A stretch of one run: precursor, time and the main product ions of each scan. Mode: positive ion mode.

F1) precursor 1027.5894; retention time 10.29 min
> 158.9643 <3>
> 226.9514 <14>
> 362.2412 <2>
> 362.9237 <6>
> 365.1362 <100>
> 366.1369 <21>
> 367.1430 <2>
> 430.9143 <4>
> 685.4358 <11>
> 686.4342 <6>
> 1025.6654 <6>
> 1027.5770 <3>

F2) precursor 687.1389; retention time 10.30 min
> 685.4350 <77>
> 687.1372 <100>

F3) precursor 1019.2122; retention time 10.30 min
> 87.0428 <1>
> 158.9626 <1>
> 226.9515 <3>
> 271.1511 <1>
> 355.2791 <1>
> 505.3328 <1>
> 603.4049 <1>
> 621.4069 <1>
> 977.7190 <1>
> 994.6799 <2>
> 995.1714 <1>
> 995.6708 <1>
> 1014.4795 <1>
> 1015.2072 <1>
> 1015.7346 <2>
> 1016.2090 <1>
> 1016.2514 <1>
> 1016.7374 <3>
> 1017.0997 <1>
> 1017.2390 <2>
> 1017.6818 <16>
> 1019.2097 <100>

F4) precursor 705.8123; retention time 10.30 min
> 90.9786 <6>
> 158.9624 <11>
> 226.9502 <52>
> 362.9231 <8>
> 365.1336 <15>
> 366.1413 <3>
> 430.9113 <18>
> 434.9560 <4>
> 566.8861 <4>
> 686.1134 <10>
> 686.4699 <3>
> 686.8008 <100>
> 687.1380 <65>
> 687.3047 <5>
> 687.4724 <50>
> 687.5560 <3>
> 687.8100 <19>
> 688.1258 <6>
> 688.4603 <4>
> 690.8063 <3>
> 702.4307 <3>
> 705.8030 <15>

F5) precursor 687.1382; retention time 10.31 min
> 679.4676 <1>
> 685.1474 <2>
> 685.4369 <52>
> 687.1375 <100>

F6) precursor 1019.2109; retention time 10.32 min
> 117.0880 <1>
> 226.9467 <4>
> 362.2364 <1>
> 362.9311 <1>
> 603.4091 <1>
> 621.4200 <1>
> 737.5046 <1>
> 796.5505 <1>
> 797.5374 <1>
> 851.5822 <1>
> 989.1765 <1>
> 994.6967 <1>
> 995.1770 <2>
> 1000.6960 <1>
> 1015.6874 <1>
> 1016.0350 <1>
> 1016.2366 <2>
> 1016.7383 <3>
> 1016.8156 <1>
> 1017.2428 <2>
> 1017.6844 <17>
> 1019.2098 <100>

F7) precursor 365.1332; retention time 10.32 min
> 90.9765 <26>
> 158.9628 <20>
> 159.9654 <1>
> 162.9966 <2>
> 163.0816 <1>
> 195.8935 <1>
> 226.9498 <22>
> 227.9483 <1>
> 228.9389 <1>
> 230.9828 <1>
> 243.0968 <1>
> 294.9390 <1>
> 298.9700 <1>
> 317.8609 <1>
> 319.0558 <1>
> 361.8026 <1>
> 362.2481 <1>
> 363.0673 <2>
> 363.1601 <2>
> 363.2140 <1>
> 363.2511 <1>
> 365.1362 <100>

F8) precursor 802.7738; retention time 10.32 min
> 90.9761 <22>
> 101.0611 <9>
> 136.1142 <27>
> 137.1151 <18>
> 140.1393 <8>
> 158.9623 <34>
> 226.9507 <100>
> 294.9342 <8>
> 362.9233 <20>
> 430.9141 <42>
> 496.3321 <8>
> 498.8970 <22>
> 566.8956 <18>
> 634.8621 <8>
> 687.1354 <18>
> 687.4621 <8>
> 687.8206 <13>
> 783.2227 <8>
> 783.8377 <11>
> 799.5674 <14>
> 799.6599 <12>
> 800.5432 <12>

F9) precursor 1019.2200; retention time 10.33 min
> 226.9476 <2>
> 355.2781 <1>
> 362.9172 <1>
> 404.9156 <1>
> 430.9173 <1>
> 566.8844 <1>
> 634.8780 <1>
> 687.4831 <1>
> 795.5366 <1>
> 994.6848 <1>
> 995.1083 <1>
> 995.1903 <1>
> 995.6544 <1>
> 1015.7355 <1>
> 1016.0645 <1>
> 1016.2419 <2>
> 1016.7415 <4>
> 1017.2299 <1>
> 1017.4039 <1>
> 1017.5023 <1>
> 1017.6833 <14>
> 1019.2105 <100>

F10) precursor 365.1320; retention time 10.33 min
> 90.9765 <24>
> 101.0686 <1>
> 108.9873 <1>
> 121.1013 <1>
> 124.0818 <1>
> 158.9631 <15>
> 163.0005 <1>
> 163.0765 <1>
> 185.8969 <1>
> 226.9500 <16>
> 227.9474 <2>
> 228.9592 <1>
> 231.9869 <1>
> 235.0075 <1>
> 243.0980 <1>
> 299.0005 <1>
> 302.1454 <1>
> 331.9292 <1>
> 362.2345 <1>
> 363.1493 <1>
> 363.2429 <1>
> 365.1348 <100>

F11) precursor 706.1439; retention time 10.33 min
> 117.0929 <5>
> 158.9621 <17>
> 226.9501 <56>
> 296.9958 <5>
> 362.9227 <17>
> 365.1346 <18>
> 371.2361 <5>
> 430.9138 <39>
> 498.9076 <10>
> 566.8832 <6>
> 627.5651 <5>
> 686.1246 <7>
> 686.4608 <6>
> 686.7983 <86>
> 687.1390 <100>
> 687.4156 <8>
> 687.4720 <47>
> 687.8047 <15>
> 688.1601 <5>
> 688.4874 <7>
> 704.4721 <8>
> 706.1469 <69>

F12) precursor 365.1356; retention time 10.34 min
> 90.9764 <15>
> 129.9845 <1>
> 158.9636 <14>
> 198.0945 <1>
> 226.9507 <22>
> 227.9536 <3>
> 230.9796 <1>
> 243.1021 <1>
> 267.9846 <1>
> 317.2132 <1>
> 322.9696 <1>
> 363.1702 <1>
> 363.2487 <2>
> 365.1355 <100>

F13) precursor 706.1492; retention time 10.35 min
> 87.0434 <5>
> 158.9645 <31>
> 226.9503 <80>
> 294.9397 <8>
> 336.9249 <4>
> 337.1064 <5>
> 362.9259 <22>
> 365.1321 <14>
> 430.8555 <4>
> 430.9104 <33>
> 438.2892 <4>
> 472.9041 <4>
> 498.9005 <10>
> 566.8973 <5>
> 686.4382 <5>
> 686.8011 <100>
> 687.1362 <75>
> 687.3256 <4>
> 687.4684 <57>
> 687.7998 <28>
> 704.4791 <5>
> 706.1517 <93>

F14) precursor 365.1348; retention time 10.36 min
> 90.9767 <14>
> 158.9635 <14>
> 161.0652 <1>
> 162.9954 <1>
> 226.9504 <19>
> 227.9530 <1>
> 243.1006 <1>
> 274.2940 <1>
> 363.1594 <1>
> 363.2450 <2>
> 365.1349 <100>

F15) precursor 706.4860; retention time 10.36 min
> 90.9780 <5>
> 158.9640 <17>
> 197.1122 <4>
> 226.9510 <64>
> 294.9409 <4>
> 362.9288 <12>
> 365.1346 <29>
> 366.1354 <4>
> 430.9151 <27>
> 431.9204 <5>
> 498.9058 <4>
> 679.4495 <5>
> 686.4594 <4>
> 686.8032 <59>
> 687.1370 <100>
> 687.4679 <39>
> 687.8018 <20>
> 688.1539 <9>
> 704.4803 <11>
> 704.8218 <4>
> 704.9717 <8>
> 706.4888 <77>

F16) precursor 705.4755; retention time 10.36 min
> 90.9754 <5>
> 117.0899 <7>
> 158.9634 <18>
> 200.9522 <6>
> 226.9510 <82>
> 227.9518 <6>
> 294.9374 <5>
> 313.1948 <6>
> 362.9274 <22>
> 365.1322 <15>
> 366.1360 <6>
> 430.9112 <62>
> 498.8881 <9>
> 566.8845 <9>
> 669.9330 <6>
> 677.6373 <6>
> 686.1270 <7>
> 686.8101 <52>
> 687.1384 <69>
> 687.4753 <44>
> 687.8096 <23>
> 705.4702 <100>

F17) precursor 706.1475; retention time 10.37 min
> 158.9641 <9>
> 226.9508 <40>
> 258.1693 <4>
> 294.9412 <3>
> 331.2184 <3>
> 336.9291 <3>
> 362.9290 <9>
> 365.1341 <11>
> 401.9441 <3>
> 430.9124 <40>
> 431.9175 <2>
> 498.8960 <7>
> 566.8841 <8>
> 686.8077 <46>
> 687.1363 <57>
> 687.4737 <41>
> 687.8106 <13>
> 688.1347 <4>
> 704.1461 <4>
> 704.4672 <6>
> 704.5298 <3>
> 706.1516 <100>

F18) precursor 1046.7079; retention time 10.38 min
> 203.1362 <9>
> 226.9486 <73>
> 228.9530 <8>
> 298.9766 <9>
> 362.9246 <28>
> 363.9371 <7>
> 430.9168 <20>
> 634.8716 <7>
> 634.8994 <8>
> 702.8809 <14>
> 770.8524 <12>
> 838.8441 <9>
> 960.6475 <7>
> 989.6627 <7>
> 1017.6817 <9>
> 1018.7086 <18>
> 1019.2173 <12>
> 1019.7186 <7>
> 1024.2047 <11>
> 1044.2205 <8>
> 1044.7250 <10>
> 1046.7052 <100>

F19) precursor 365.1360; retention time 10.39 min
> 90.9758 <18>
> 150.9445 <1>
> 158.9627 <19>
> 159.8506 <1>
> 159.9684 <2>
> 161.0307 <1>
> 162.9837 <1>
> 162.9985 <1>
> 183.2305 <1>
> 226.9510 <18>
> 227.0179 <1>
> 227.9546 <1>
> 228.9551 <1>
> 276.1521 <1>
> 284.2580 <1>
> 293.7238 <1>
> 296.9939 <1>
> 297.0266 <1>
> 359.9713 <1>
> 362.1835 <1>
> 363.2370 <4>
> 365.1359 <100>

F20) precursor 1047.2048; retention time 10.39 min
> 87.0433 <4>
> 158.9656 <18>
> 200.9510 <6>
> 226.9508 <43>
> 243.9401 <5>
> 320.8689 <5>
> 335.6914 <5>
> 336.9280 <5>
> 362.9280 <8>
> 398.9460 <5>
> 430.9138 <23>
> 502.9388 <5>
> 685.4567 <4>
> 770.8517 <5>
> 906.8210 <6>
> 1018.7174 <10>
> 1019.2159 <18>
> 1023.7071 <7>
> 1024.1794 <6>
> 1024.7131 <10>
> 1044.7214 <5>
> 1047.2104 <100>

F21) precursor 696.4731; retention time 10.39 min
> 87.0425 <9>
> 117.0906 <7>
> 197.1192 <7>
> 226.9501 <16>
> 273.0557 <6>
> 311.2917 <15>
> 362.9272 <11>
> 408.2682 <6>
> 420.8961 <11>
> 421.9161 <7>
> 438.2509 <6>
> 492.9863 <7>
> 493.4140 <6>
> 525.3530 <9>
> 564.1942 <7>
> 564.4836 <6>
> 630.7451 <6>
> 646.7473 <7>
> 680.7560 <9>
> 693.4644 <20>
> 694.5234 <7>
> 696.4680 <100>

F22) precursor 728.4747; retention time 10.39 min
> 216.9220 <3>
> 226.9492 <10>
> 420.8815 <2>
> 524.8174 <2>
> 685.3737 <8>
> 685.4353 <100>
> 686.4397 <39>
> 686.8052 <3>
> 687.1495 <3>
> 687.4392 <10>
> 688.4541 <2>
> 704.9558 <3>
> 705.4683 <9>
> 705.7985 <6>
> 706.1536 <15>
> 706.4878 <13>
> 706.8322 <5>
> 724.7846 <5>
> 724.8074 <5>
> 725.4919 <5>
> 725.8275 <4>
> 725.9338 <3>

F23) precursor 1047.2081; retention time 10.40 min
> 158.9683 <6>
> 166.0442 <2>
> 226.9511 <26>
> 265.9578 <4>
> 294.9366 <2>
> 313.6813 <3>
> 430.9102 <7>
> 566.8889 <3>
> 573.8566 <3>
> 770.8411 <6>
> 921.6437 <2>
> 973.2256 <3>
> 1018.2324 <3>
> 1018.6985 <5>
> 1019.2131 <7>
> 1023.7163 <3>
> 1024.2064 <7>
> 1024.6986 <4>
> 1044.2371 <3>
> 1044.7484 <6>
> 1045.2091 <5>
> 1047.2054 <100>

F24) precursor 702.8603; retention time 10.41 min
> 99.0847 <5>
> 117.0904 <9>
> 145.0813 <5>
> 158.9628 <13>
> 203.1253 <5>
> 226.9518 <100>
> 229.1423 <6>
> 258.1693 <5>
> 294.9370 <5>
> 362.9262 <24>
> 365.1354 <10>
> 383.9211 <5>
> 409.2596 <5>
> 430.9167 <44>
> 431.9254 <5>
> 498.8959 <7>
> 566.8942 <9>
> 690.4679 <6>
> 698.9594 <12>
> 699.4608 <12>
> 699.9813 <14>
> 700.6016 <6>

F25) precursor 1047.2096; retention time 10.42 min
> 87.0465 <5>
> 158.9621 <4>
> 226.9527 <25>
> 298.9717 <3>
> 311.9364 <3>
> 362.9262 <8>
> 430.9106 <8>
> 431.9185 <3>
> 559.5085 <5>
> 710.5155 <3>
> 770.8193 <4>
> 996.6676 <3>
> 1017.6747 <3>
> 1018.7104 <4>
> 1019.1892 <3>
> 1023.6849 <8>
> 1024.1952 <9>
> 1024.6809 <4>
> 1044.2272 <4>
> 1044.7257 <9>
> 1045.2445 <5>
> 1047.2091 <100>

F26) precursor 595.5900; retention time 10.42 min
> 90.9780 <19>
> 132.9858 <8>
> 158.9653 <24>
> 163.0009 <8>
> 177.0085 <6>
> 184.8869 <12>
> 226.9517 <100>
> 250.1730 <7>
> 294.9331 <15>
> 320.9455 <8>
> 362.9259 <42>
> 391.2082 <8>
> 401.2388 <9>
> 430.9113 <21>
> 497.3043 <10>
> 525.9768 <7>
> 537.5462 <14>
> 560.7977 <8>
> 592.9458 <11>
> 593.3491 <7>
> 593.3918 <12>
> 595.5865 <7>

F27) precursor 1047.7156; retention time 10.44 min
> 157.1047 <2>
> 158.9674 <5>
> 226.9517 <14>
> 227.9538 <3>
> 362.9217 <4>
> 430.9086 <2>
> 439.0280 <2>
> 540.8846 <2>
> 559.5240 <2>
> 677.4476 <2>
> 961.1424 <2>
> 1018.6824 <4>
> 1019.2314 <3>
> 1023.7062 <8>
> 1024.2252 <3>
> 1024.7146 <3>
> 1025.1946 <2>
> 1044.2124 <4>
> 1044.7357 <2>
> 1045.2422 <2>
> 1045.7539 <3>
> 1047.7131 <100>

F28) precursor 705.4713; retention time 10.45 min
> 158.9638 <8>
> 186.1312 <2>
> 226.9496 <32>
> 229.1406 <3>
> 362.9240 <6>
> 365.1287 <4>
> 409.7639 <3>
> 430.9112 <24>
> 431.9178 <2>
> 498.9031 <4>
> 686.7972 <6>
> 687.1260 <5>
> 687.4799 <5>
> 702.5013 <2>
> 703.8039 <6>
> 705.4678 <100>

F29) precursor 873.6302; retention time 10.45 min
> 158.9643 <6>
> 226.9504 <17>
> 337.1053 <3>
> 362.9263 <2>
> 430.9082 <4>
> 559.5179 <100>
> 560.5214 <36>
> 561.5259 <7>
> 566.8893 <5>
> 634.8705 <3>
> 850.0861 <2>
> 870.1059 <2>

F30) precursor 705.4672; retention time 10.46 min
> 158.9622 <13>
> 226.9513 <30>
> 227.9521 <3>
> 267.1727 <3>
> 273.1898 <3>
> 304.2202 <2>
> 362.9269 <9>
> 365.1428 <5>
> 430.9107 <22>
> 498.9001 <6>
> 566.8899 <3>
> 621.4075 <3>
> 686.1249 <4>
> 686.4487 <4>
> 686.8033 <3>
> 687.1426 <4>
> 703.5745 <3>
> 705.4694 <100>

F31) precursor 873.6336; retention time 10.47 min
> 90.9777 <3>
> 158.9644 <8>
> 226.9504 <18>
> 265.9582 <2>
> 337.0966 <3>
> 362.9250 <5>
> 363.9335 <2>
> 430.9120 <7>
> 559.5180 <100>
> 560.5203 <45>
> 561.5220 <7>
> 566.8826 <3>
> 850.0869 <3>
> 870.5705 <2>

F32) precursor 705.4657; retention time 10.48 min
> 87.0440 <4>
> 99.0802 <4>
> 117.0899 <3>
> 158.9644 <5>
> 203.1244 <4>
> 226.9501 <32>
> 229.1421 <3>
> 247.8280 <3>
> 362.9247 <14>
> 365.1362 <10>
> 389.2488 <3>
> 430.9138 <33>
> 498.8990 <7>
> 566.8975 <6>
> 619.4075 <3>
> 686.8013 <5>
> 687.1397 <6>
> 701.2826 <3>
> 703.8146 <6>
> 705.4705 <100>

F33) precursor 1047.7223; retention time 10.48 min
> 90.9785 <2>
> 158.9634 <4>
> 175.1319 <3>
> 200.9495 <2>
> 226.9499 <8>
> 362.9261 <2>
> 430.9138 <5>
> 860.9229 <2>
> 982.2766 <2>
> 1017.6802 <2>
> 1018.1859 <2>
> 1019.2130 <3>
> 1023.6966 <5>
> 1024.2350 <3>
> 1024.7006 <2>
> 1044.2321 <3>
> 1044.7333 <3>
> 1045.2263 <4>
> 1045.7478 <3>
> 1046.0685 <2>
> 1046.1669 <2>
> 1047.7225 <100>

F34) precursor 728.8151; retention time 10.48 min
> 87.0443 <4>
> 226.9510 <12>
> 619.4033 <4>
> 685.4346 <100>
> 686.4346 <58>
> 687.1371 <3>
> 687.4445 <22>
> 705.4662 <24>
> 705.7967 <28>
> 706.1461 <73>
> 706.3128 <4>
> 706.4833 <92>
> 706.6882 <5>
> 706.8181 <57>
> 707.1539 <38>
> 707.4985 <8>
> 709.7241 <3>
> 725.1600 <4>
> 725.4758 <7>
> 725.5835 <6>
> 725.8211 <7>
> 726.4935 <5>

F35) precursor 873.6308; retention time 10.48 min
> 87.0447 <3>
> 158.9615 <10>
> 226.9508 <28>
> 294.9256 <3>
> 298.9694 <3>
> 337.1085 <8>
> 362.9258 <3>
> 430.9099 <7>
> 445.2603 <2>
> 498.9079 <2>
> 559.5179 <100>
> 560.3914 <3>
> 560.4680 <2>
> 560.5244 <27>
> 561.5223 <9>
> 566.8874 <5>
> 634.8967 <4>
> 702.8664 <3>
> 850.0883 <3>
> 869.6115 <3>
> 870.5889 <2>
> 870.7763 <2>

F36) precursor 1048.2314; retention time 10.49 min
> 87.0422 <2>
> 226.9545 <9>
> 268.9513 <1>
> 336.9411 <1>
> 362.9213 <3>
> 559.5166 <2>
> 1000.6566 <2>
> 1000.7065 <2>
> 1017.6802 <2>
> 1023.7018 <5>
> 1024.1956 <5>
> 1024.6849 <3>
> 1044.2230 <2>
> 1044.6919 <4>
> 1045.2566 <2>
> 1045.6155 <2>
> 1045.7407 <3>
> 1046.1190 <2>
> 1046.3873 <1>
> 1046.5654 <2>
> 1046.7070 <66>
> 1048.2272 <100>

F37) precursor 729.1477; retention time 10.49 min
> 226.9530 <10>
> 685.4350 <88>
> 686.4329 <52>
> 687.4441 <15>
> 705.4734 <18>
> 705.7935 <14>
> 706.1489 <89>
> 706.3984 <9>
> 706.4842 <100>
> 706.8215 <60>
> 706.9742 <5>
> 707.1550 <37>
> 707.4908 <11>
> 707.8282 <9>
> 709.7373 <4>
> 725.1530 <6>
> 725.4905 <4>
> 725.5417 <5>
> 726.6021 <7>
> 726.8138 <4>
> 727.4812 <23>
> 727.5878 <5>

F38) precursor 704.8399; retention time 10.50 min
> 87.0456 <12>
> 157.1192 <14>
> 158.9629 <33>
> 226.9510 <100>
> 233.1708 <8>
> 267.1824 <9>
> 294.9421 <10>
> 362.9277 <23>
> 365.1353 <29>
> 430.9115 <82>
> 431.9132 <14>
> 498.9063 <20>
> 545.3557 <9>
> 564.3768 <9>
> 566.8877 <21>
> 679.4741 <10>
> 687.1384 <12>
> 690.4548 <8>
> 704.8357 <9>

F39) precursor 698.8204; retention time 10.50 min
> 90.9758 <16>
> 158.9637 <29>
> 186.1176 <8>
> 226.9518 <100>
> 305.8720 <8>
> 313.1922 <9>
> 362.9274 <28>
> 409.7684 <8>
> 430.9123 <29>
> 447.2924 <12>
> 466.2952 <8>
> 498.8960 <17>
> 559.5135 <14>
> 560.5390 <9>
> 679.4606 <8>
> 695.2369 <15>
> 695.4729 <26>
> 695.7372 <11>
> 696.1379 <26>
> 696.1940 <8>
> 696.4682 <43>
> 696.8004 <9>

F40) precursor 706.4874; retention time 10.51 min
> 87.0431 <1>
> 99.0780 <1>
> 158.9639 <2>
> 226.9510 <3>
> 233.1741 <1>
> 247.8274 <1>
> 267.1727 <1>
> 305.8770 <1>
> 362.9252 <1>
> 363.9143 <1>
> 365.1339 <2>
> 366.1386 <1>
> 430.9132 <3>
> 438.2892 <1>
> 498.9016 <1>
> 566.8823 <1>
> 679.4612 <1>
> 687.1428 <1>
> 704.4967 <2>
> 704.8320 <2>
> 704.9611 <1>
> 706.4855 <100>

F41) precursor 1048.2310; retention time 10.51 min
> 226.9520 <6>
> 298.9732 <1>
> 362.9298 <1>
> 430.9059 <1>
> 528.8621 <1>
> 847.3173 <1>
> 967.5137 <1>
> 1018.2052 <1>
> 1023.6984 <2>
> 1024.2009 <2>
> 1024.7151 <2>
> 1029.4436 <2>
> 1043.9817 <1>
> 1044.3727 <1>
> 1045.2771 <2>
> 1046.1892 <2>
> 1046.2625 <3>
> 1046.4259 <2>
> 1046.4849 <1>
> 1046.5579 <2>
> 1046.7070 <31>
> 1048.2301 <100>

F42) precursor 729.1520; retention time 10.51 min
> 90.9724 <3>
> 226.9493 <11>
> 430.9149 <5>
> 531.3135 <3>
> 648.8661 <3>
> 685.4374 <93>
> 686.4399 <44>
> 687.4449 <22>
> 688.4704 <3>
> 694.9041 <5>
> 705.4701 <16>
> 705.8025 <15>
> 706.0326 <4>
> 706.1520 <100>
> 706.4860 <90>
> 706.8201 <53>
> 707.1557 <36>
> 707.4877 <12>
> 725.5025 <5>
> 725.6003 <4>
> 726.1399 <3>
> 727.4737 <38>

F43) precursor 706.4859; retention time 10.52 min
> 87.0457 <1>
> 117.0918 <1>
> 158.9625 <1>
> 186.1220 <1>
> 226.9511 <3>
> 362.9269 <1>
> 365.1353 <1>
> 409.2663 <1>
> 430.9167 <2>
> 447.2982 <1>
> 498.9035 <1>
> 505.3334 <1>
> 621.4180 <1>
> 686.7963 <1>
> 690.4702 <1>
> 704.4915 <2>
> 704.8353 <2>
> 704.9643 <1>
> 706.4857 <100>

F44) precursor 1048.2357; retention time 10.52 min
> 157.1271 <1>
> 170.1535 <1>
> 226.9529 <3>
> 248.1378 <1>
> 268.9618 <1>
> 362.9241 <4>
> 379.9114 <1>
> 390.2692 <1>
> 641.8488 <1>
> 881.5829 <1>
> 1023.7053 <2>
> 1024.1888 <2>
> 1025.2192 <2>
> 1041.0172 <1>
> 1045.0767 <1>
> 1045.2515 <2>
> 1045.7455 <3>
> 1046.4127 <2>
> 1046.5532 <2>
> 1046.6047 <1>
> 1046.7125 <27>
> 1048.2311 <100>

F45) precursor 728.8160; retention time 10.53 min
> 87.0473 <3>
> 101.0701 <3>
> 226.9497 <10>
> 640.1221 <3>
> 685.4360 <61>
> 686.3417 <3>
> 686.4376 <33>
> 687.4490 <6>
> 704.4615 <3>
> 705.4753 <11>
> 705.8052 <10>
> 706.1522 <79>
> 706.2970 <3>
> 706.4843 <100>
> 706.8188 <70>
> 707.1506 <36>
> 707.4899 <12>
> 725.1581 <4>
> 725.4879 <11>
> 725.6282 <3>
> 725.8221 <7>
> 726.1725 <3>

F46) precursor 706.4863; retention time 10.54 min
> 158.9642 <1>
> 175.1333 <1>
> 226.9510 <3>
> 244.1665 <1>
> 362.9214 <1>
> 365.1382 <1>
> 409.2670 <1>
> 430.9136 <2>
> 438.2899 <1>
> 498.9025 <1>
> 566.8874 <1>
> 686.1194 <1>
> 704.1563 <1>
> 704.5041 <2>
> 704.8418 <1>
> 704.9720 <1>
> 706.4870 <100>

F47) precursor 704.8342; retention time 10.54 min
> 99.0800 <8>
> 117.0893 <9>
> 158.9628 <21>
> 226.9516 <100>
> 294.9321 <9>
> 313.2023 <12>
> 362.9267 <29>
> 365.1400 <29>
> 409.2593 <9>
> 430.9141 <59>
> 438.2850 <9>
> 447.2834 <9>
> 496.3309 <9>
> 498.9007 <24>
> 505.3365 <16>
> 566.8810 <14>
> 621.4116 <8>
> 701.4751 <14>

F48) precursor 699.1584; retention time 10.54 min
> 81.0308 <9>
> 99.0806 <15>
> 117.0920 <11>
> 158.9638 <21>
> 175.1300 <16>
> 226.9507 <100>
> 247.8298 <14>
> 306.2148 <13>
> 362.9238 <20>
> 380.2465 <13>
> 389.2540 <14>
> 430.9128 <35>
> 438.2872 <17>
> 447.2853 <11>
> 467.3191 <17>
> 498.9036 <14>
> 566.8906 <13>
> 680.4592 <11>
> 695.4728 <12>
> 696.1365 <10>
> 696.6427 <9>
> 696.7969 <10>

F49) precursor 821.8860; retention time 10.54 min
> 90.9750 <8>
> 167.8152 <7>
> 226.9501 <23>
> 362.9262 <10>
> 430.9194 <6>
> 498.8993 <6>
> 565.7897 <6>
> 567.8712 <7>
> 686.6375 <7>
> 687.5939 <7>
> 690.1317 <7>
> 706.8137 <15>
> 771.8489 <9>
> 786.0255 <10>
> 802.8817 <10>
> 803.2097 <8>
> 805.7581 <9>
> 817.5533 <7>
> 817.9576 <7>
> 818.3745 <8>
> 820.1588 <7>
> 821.8856 <100>

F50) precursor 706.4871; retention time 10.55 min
> 158.9615 <1>
> 226.9500 <3>
> 267.1728 <1>
> 362.9263 <1>
> 365.1375 <1>
> 430.9113 <2>
> 686.4492 <1>
> 704.4521 <1>
> 704.4947 <1>
> 704.8334 <1>
> 704.9742 <1>
> 706.4854 <100>

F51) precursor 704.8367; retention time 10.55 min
> 158.9627 <22>
> 226.9507 <100>
> 362.9275 <22>
> 365.1373 <26>
> 380.2465 <10>
> 408.7557 <8>
> 430.9137 <64>
> 431.9188 <9>
> 432.9156 <7>
> 438.2816 <13>
> 447.2961 <16>
> 467.3100 <11>
> 498.9008 <15>
> 503.3189 <9>
> 704.8361 <33>

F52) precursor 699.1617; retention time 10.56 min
> 90.9792 <13>
> 99.0800 <17>
> 117.0917 <12>
> 158.9632 <16>
> 226.9518 <100>
> 233.1724 <12>
> 325.2251 <11>
> 362.9129 <13>
> 380.2542 <13>
> 409.2682 <11>
> 430.9113 <64>
> 438.7881 <15>
> 496.3327 <12>
> 496.8410 <14>
> 498.9007 <15>
> 525.3447 <13>
> 525.8574 <19>
> 563.3741 <14>
> 566.8785 <14>
> 679.4620 <15>
> 680.4672 <16>
> 696.4686 <20>

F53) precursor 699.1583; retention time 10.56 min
> 99.0804 <18>
> 157.1004 <15>
> 158.9627 <30>
> 226.9514 <100>
> 247.8317 <19>
> 267.1839 <13>
> 273.1884 <13>
> 302.2069 <13>
> 362.9257 <35>
> 380.2436 <22>
> 409.2696 <20>
> 409.7661 <15>
> 430.9113 <59>
> 467.3152 <28>
> 467.8082 <14>
> 496.3333 <15>
> 554.3791 <12>
> 566.8932 <20>
> 680.7216 <23>
> 695.4766 <25>
> 695.7209 <13>
> 695.9774 <12>

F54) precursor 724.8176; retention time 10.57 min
> 90.9768 <6>
> 158.9602 <4>
> 218.9184 <3>
> 226.9516 <6>
> 421.3585 <4>
> 430.9082 <4>
> 663.3962 <4>
> 685.2509 <3>
> 685.4358 <70>
> 686.4413 <16>
> 687.4521 <4>
> 705.3882 <3>
> 705.8040 <9>
> 706.0246 <5>
> 706.1484 <100>
> 706.4830 <70>
> 706.8205 <47>
> 707.1464 <11>
> 721.4777 <6>
> 722.4647 <4>
> 722.5070 <6>
> 724.8188 <30>

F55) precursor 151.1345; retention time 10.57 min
> 120.0796 <8>
> 134.0965 <20>
> 135.1035 <100>
> 136.1073 <23>

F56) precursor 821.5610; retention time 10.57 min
> 158.9639 <40>
> 196.9810 <32>
> 226.9505 <100>
> 255.2292 <32>
> 301.2182 <36>
> 311.0099 <38>
> 352.8948 <33>
> 362.9259 <37>
> 430.9176 <37>
> 583.8901 <38>
> 706.1530 <45>
> 706.4851 <46>
> 739.5516 <36>
> 778.5743 <33>
> 786.0126 <36>
> 791.1622 <33>
> 798.5511 <39>
> 802.8847 <39>
> 803.2390 <55>
> 806.5572 <47>
> 817.6909 <43>
> 819.9078 <47>

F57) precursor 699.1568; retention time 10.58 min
> 117.0895 <17>
> 158.9643 <31>
> 186.1299 <12>
> 226.9518 <100>
> 248.1678 <11>
> 273.1757 <16>
> 286.8539 <12>
> 331.2116 <11>
> 362.9337 <22>
> 409.2727 <11>
> 430.9165 <32>
> 438.2853 <21>
> 447.2917 <9>
> 467.3063 <10>
> 467.8096 <10>
> 496.3332 <11>
> 498.8978 <10>
> 566.8926 <11>
> 603.4094 <10>
> 680.4682 <13>
> 695.4823 <11>
> 696.4651 <13>

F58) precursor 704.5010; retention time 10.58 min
> 117.0929 <8>
> 158.9635 <21>
> 226.9516 <100>
> 244.1697 <9>
> 305.8698 <12>
> 362.9307 <39>
> 365.1320 <9>
> 389.2487 <12>
> 430.9132 <72>
> 438.2895 <9>
> 447.2912 <12>
> 467.3076 <7>
> 498.8949 <8>
> 505.3256 <10>
> 563.3690 <9>
> 566.9015 <14>
> 679.4515 <9>
> 701.5941 <8>
> 701.9632 <9>

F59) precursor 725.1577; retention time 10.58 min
> 158.9601 <6>
> 216.9195 <7>
> 255.1578 <5>
> 642.2081 <6>
> 685.3254 <8>
> 685.4340 <74>
> 686.3591 <5>
> 686.4380 <31>
> 705.4727 <5>
> 705.7883 <9>
> 706.1492 <96>
> 706.4052 <5>
> 706.4855 <100>
> 706.7110 <5>
> 706.8215 <77>
> 707.1501 <22>
> 707.4940 <16>
> 709.9860 <10>
> 722.5215 <10>
> 723.4988 <5>
> 723.5915 <8>
> 725.1555 <64>

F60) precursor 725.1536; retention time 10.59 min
> 226.9393 <5>
> 226.9585 <4>
> 362.9180 <4>
> 663.4661 <4>
> 685.4379 <83>
> 686.4407 <37>
> 687.4432 <6>
> 705.4469 <4>
> 705.7262 <5>
> 706.1513 <93>
> 706.4095 <5>
> 706.4857 <100>
> 706.8220 <62>
> 707.1545 <27>
> 707.4867 <6>
> 721.4705 <7>
> 721.5887 <4>
> 721.6364 <7>
> 722.5220 <7>
> 723.1568 <4>
> 723.5090 <6>
> 725.1522 <60>

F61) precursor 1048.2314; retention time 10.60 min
> 226.9481 <5>
> 270.9823 <1>
> 294.9353 <1>
> 362.9308 <1>
> 445.2804 <1>
> 498.8943 <1>
> 604.9108 <1>
> 679.4521 <1>
> 875.0629 <1>
> 883.4938 <1>
> 934.0359 <1>
> 1009.7266 <1>
> 1017.6766 <1>
> 1023.7086 <1>
> 1044.7045 <1>
> 1045.2681 <1>
> 1045.7676 <2>
> 1045.9442 <1>
> 1046.2346 <1>
> 1046.6140 <1>
> 1046.6870 <6>
> 1048.2312 <100>

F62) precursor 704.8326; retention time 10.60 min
> 158.9606 <24>
> 226.9504 <100>
> 247.8314 <8>
> 294.9403 <13>
> 329.1985 <6>
> 362.9269 <15>
> 365.1357 <25>
> 430.9112 <49>
> 438.2833 <6>
> 445.2766 <6>
> 498.8996 <17>
> 525.3582 <7>
> 561.3610 <7>
> 563.3858 <8>
> 566.8873 <15>
> 679.4515 <9>
> 700.9520 <7>
> 704.8353 <13>

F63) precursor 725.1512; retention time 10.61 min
> 87.0422 <5>
> 158.9641 <5>
> 226.9479 <4>
> 362.9273 <5>
> 685.4366 <73>
> 686.4367 <36>
> 705.4583 <4>
> 705.5197 <7>
> 705.7949 <4>
> 706.1547 <93>
> 706.4227 <5>
> 706.4874 <100>
> 706.6909 <6>
> 706.8199 <53>
> 707.1520 <29>
> 707.4881 <5>
> 721.5059 <5>
> 721.5861 <4>
> 722.5239 <4>
> 722.6461 <4>
> 723.5009 <7>
> 725.1525 <94>

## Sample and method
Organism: Homo sapiens
MS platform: maXis
Study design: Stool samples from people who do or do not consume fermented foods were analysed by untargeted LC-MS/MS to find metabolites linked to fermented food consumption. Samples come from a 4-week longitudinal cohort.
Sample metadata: material: feces
Project: Danone fermentation study
Keywords: fecal, fermentation, fermented foods
